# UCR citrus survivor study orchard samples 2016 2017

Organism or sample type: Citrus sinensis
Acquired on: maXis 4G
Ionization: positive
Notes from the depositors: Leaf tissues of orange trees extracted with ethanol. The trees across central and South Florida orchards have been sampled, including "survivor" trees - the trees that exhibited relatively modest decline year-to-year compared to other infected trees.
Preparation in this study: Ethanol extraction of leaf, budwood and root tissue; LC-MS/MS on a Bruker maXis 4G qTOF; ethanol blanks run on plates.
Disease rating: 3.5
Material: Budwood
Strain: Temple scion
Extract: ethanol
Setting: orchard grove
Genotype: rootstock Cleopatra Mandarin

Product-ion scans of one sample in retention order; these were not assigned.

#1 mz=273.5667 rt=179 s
105.0297 <843>, 174.9600 <586>, 182.0640 <529>, 187.0685 <586>, 207.0620 <1000>, 235.0320 <514>, 240.1027 <571>, 249.1133 <614>, 252.0851 <471>, 263.7477 <543>

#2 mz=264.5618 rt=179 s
105.0318 <1000>, 124.9521 <222>, 158.9938 <435>, 161.1358 <296>, 203.0705 <270>, 219.0204 <313>, 220.9956 <270>, 224.1064 <878>, 237.0278 <248>, 242.0826 <296>

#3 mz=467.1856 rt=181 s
127.0368 <115>, 161.1325 <126>, 201.1602 <118>, 217.0808 <113>, 271.0418 <246>, 289.0508 <1000>, 304.0783 <143>, 305.0836 <137>, 423.1935 <98>, 467.1840 <987>

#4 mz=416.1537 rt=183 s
105.0341 <104>, 128.0410 <113>, 133.0829 <97>, 167.0670 <122>, 207.0622 <131>, 219.0876 <106>, 219.1736 <111>, 384.1532 <300>, 385.1520 <99>, 416.1526 <1000>

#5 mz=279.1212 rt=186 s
106.0349 <111>, 164.0819 <84>, 175.0333 <196>, 185.1565 <87>, 189.0167 <149>, 204.0415 <98>, 252.0780 <92>, 257.0676 <155>, 261.0681 <247>, 279.1222 <1000>

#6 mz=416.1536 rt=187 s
119.0829 <45>, 151.0413 <45>, 221.0620 <44>, 255.0712 <45>, 362.1450 <221>, 384.1562 <379>, 384.6522 <198>, 385.1246 <68>, 414.1531 <46>, 416.1553 <1000>

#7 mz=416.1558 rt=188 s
131.0481 <214>, 151.0371 <690>, 176.0429 <252>, 191.0699 <291>, 253.0395 <291>, 332.8359 <238>, 362.1346 <414>, 371.0879 <200>, 384.1500 <829>, 416.1544 <1000>

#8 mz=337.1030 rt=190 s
134.0564 <174>, 158.0566 <188>, 177.0525 <125>, 207.0636 <167>, 214.1150 <132>, 231.0944 <150>, 236.1435 <132>, 282.1505 <122>, 294.9174 <115>, 337.1057 <1000>

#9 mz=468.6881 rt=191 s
130.0645 <83>, 170.0596 <29>, 271.0433 <33>, 289.0522 <105>, 304.0802 <227>, 459.6879 <31>, 466.1311 <189>, 467.1438 <80>, 467.1854 <72>, 468.6885 <1000>

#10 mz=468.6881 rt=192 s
130.0635 <213>, 289.0521 <99>, 304.0788 <143>, 454.6914 <89>, 460.1754 <63>, 461.1706 <36>, 462.2023 <34>, 466.1334 <101>, 467.1855 <42>, 468.6877 <1000>

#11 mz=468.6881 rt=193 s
130.0638 <127>, 271.0533 <43>, 289.0508 <45>, 304.0805 <56>, 454.6890 <65>, 460.1760 <85>, 460.6822 <49>, 466.1217 <46>, 467.1788 <36>, 468.6886 <1000>

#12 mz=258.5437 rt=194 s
105.0302 <1000>, 189.0514 <697>, 191.0504 <487>, 205.0474 <571>, 207.0242 <412>, 213.0485 <471>, 227.0701 <445>, 229.0503 <840>, 250.0608 <555>, 252.9465 <706>
